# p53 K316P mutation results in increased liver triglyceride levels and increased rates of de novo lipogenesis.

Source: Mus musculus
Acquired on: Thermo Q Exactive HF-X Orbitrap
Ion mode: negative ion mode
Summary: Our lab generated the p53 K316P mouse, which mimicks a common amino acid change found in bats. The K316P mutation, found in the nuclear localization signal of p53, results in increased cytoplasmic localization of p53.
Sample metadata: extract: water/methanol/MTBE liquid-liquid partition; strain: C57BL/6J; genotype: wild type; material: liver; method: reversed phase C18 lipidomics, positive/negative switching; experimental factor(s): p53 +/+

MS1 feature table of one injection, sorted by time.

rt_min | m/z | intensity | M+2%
16.97 | 298.0723 | 1.1e5 | -
16.99 | 863.5110 | 3.9e5 | -
16.99 | 542.0894 | 3.6e5 | -
16.99 | 1392.1752 | 2.0e5 | -
16.99 | 313.0480 | 1.5e5 | -
16.99 | 432.9920 | 1.4e5 | -
17.02 | 787.8294 | 2.8e5 | -
17.02 | 468.9920 | 1.5e5 | -
17.02 | 1765.9498 | 1.4e5 | -
17.02 | 523.0015 | 1.1e5 | -
17.02 | 379.0004 | 1.1e5 | -
17.02 | 459.0266 | 1.1e5 | -
17.02 | 322.9937 | 1.0e5 | -
17.04 | 1852.6635 | 5.5e5 | -
17.04 | 1075.0734 | 1.7e5 | -
17.04 | 382.9947 | 1.6e5 | -
17.04 | 609.5587 | 1.6e5 | -
17.04 | 392.9976 | 1.2e5 | -
17.04 | 437.0230 | 1.1e5 | -
17.07 | 863.5499 | 3.9e5 | -
17.07 | 302.2069 | 2.3e5 | -
17.07 | 802.8489 | 1.8e5 | -
17.07 | 970.0338 | 1.8e5 | -
17.07 | 276.9913 | 1.3e5 | -
17.07 | 204.9890 | 1.2e5 | -
17.09 | 898.6067 | 2.6e5 | -
17.09 | 485.2797 | 2.1e5 | -
17.09 | 708.6520 | 1.8e5 | -
17.09 | 248.9607 | 1.3e5 | -
17.11 | 788.8324 | 2.0e5 | -
17.11 | 829.8771 | 2.0e5 | -
17.11 | 863.6040 | 1.9e5 | -
17.11 | 871.9241 | 1.9e5 | -
17.11 | 361.0100 | 9.1e4 | -
17.14 | 851.5639 | 1.4e5 | -
17.14 | 354.2042 | 1.3e5 | -
17.14 | 1012.0808 | 1.3e5 | -
17.14 | 249.9784 | 1.3e5 | -
17.14 | 828.5758 | 1.2e5 | -
17.14 | 964.6357 | 1.2e5 | -
17.14 | 449.0046 | 1.1e5 | -
17.14 | 426.9831 | 8.1e4 | -
17.16 | 977.1471 | 1.5e5 | -
17.16 | 387.0260 | 1.1e5 | -
17.19 | 671.4668 | 2.7e5 | -
17.19 | 673.4817 | 1.6e5 | -
17.19 | 519.0266 | 1.4e5 | -
17.21 | 843.8927 | 2.2e5 | -
17.21 | 899.9556 | 1.3e5 | -
17.21 | 1453.0000 | 1.3e5 | -
17.21 | 573.3323 | 1.2e5 | -
17.21 | 259.0173 | 1.1e5 | -
17.21 | 619.0203 | 1.0e5 | -
17.23 | 815.8610 | 2.3e5 | -
17.23 | 863.6151 | 1.3e5 | -
17.26 | 1798.2204 | 5.3e5 | -
17.26 | 963.6341 | 4.5e5 | -
17.26 | 302.2185 | 2.7e5 | -
17.26 | 857.9075 | 2.1e5 | -
17.26 | 977.6501 | 1.9e5 | -
17.26 | 529.3060 | 1.4e5 | -
17.26 | 318.9999 | 8.9e4 | -
17.26 | 247.0000 | 8.3e4 | -
17.28 | 218.7282 | 2.4e5 | -
17.28 | 1824.2414 | 2.1e5 | -
17.28 | 827.5653 | 2.0e5 | -
17.28 | 537.0175 | 1.7e5 | -
17.28 | 300.9915 | 1.4e5 | -
17.28 | 463.0011 | 1.2e5 | -
17.28 | 347.0125 | 1.2e5 | -
17.28 | 420.9916 | 1.1e5 | -
17.28 | 341.0039 | 1.0e5 | -
17.31 | 885.9402 | 1.7e5 | -
17.31 | 375.0061 | 9.9e4 | -
17.31 | 204.9891 | 8.5e4 | -
17.33 | 1796.2127 | 8.4e5 | -
17.33 | 897.6041 | 4.2e5 | -
17.33 | 1394.2537 | 3.5e5 | -
17.33 | 998.0647 | 1.8e5 | -
17.33 | 1819.2012 | 1.4e5 | -
17.33 | 469.2850 | 1.2e5 | -
17.36 | 1855.6715 | 3.8e5 | -
17.36 | 770.5717 | 1.3e5 | -
17.36 | 313.0482 | 1.2e5 | -
17.36 | 488.9985 | 1.2e5 | -
17.36 | 710.6661 | 8.7e4 | -
17.38 | 1768.1809 | 1.6e5 | -
17.38 | 1185.8357 | 1.5e5 | -
17.38 | 985.0516 | 1.3e5 | -
17.38 | 242.9865 | 1.3e5 | -
17.38 | 358.9951 | 1.2e5 | -
17.40 | 831.6618 | 1.4e5 | -
17.40 | 356.9979 | 1.1e5 | -
17.40 | 461.0041 | 1.0e5 | -
17.43 | 400.9858 | 9.2e4 | -
17.45 | 1790.6346 | 2.6e5 | -
17.45 | 977.1467 | 1.5e5 | -
17.45 | 332.9977 | 1.4e5 | -
17.45 | 401.0033 | 1.1e5 | -
17.45 | 370.9940 | 1.0e5 | -
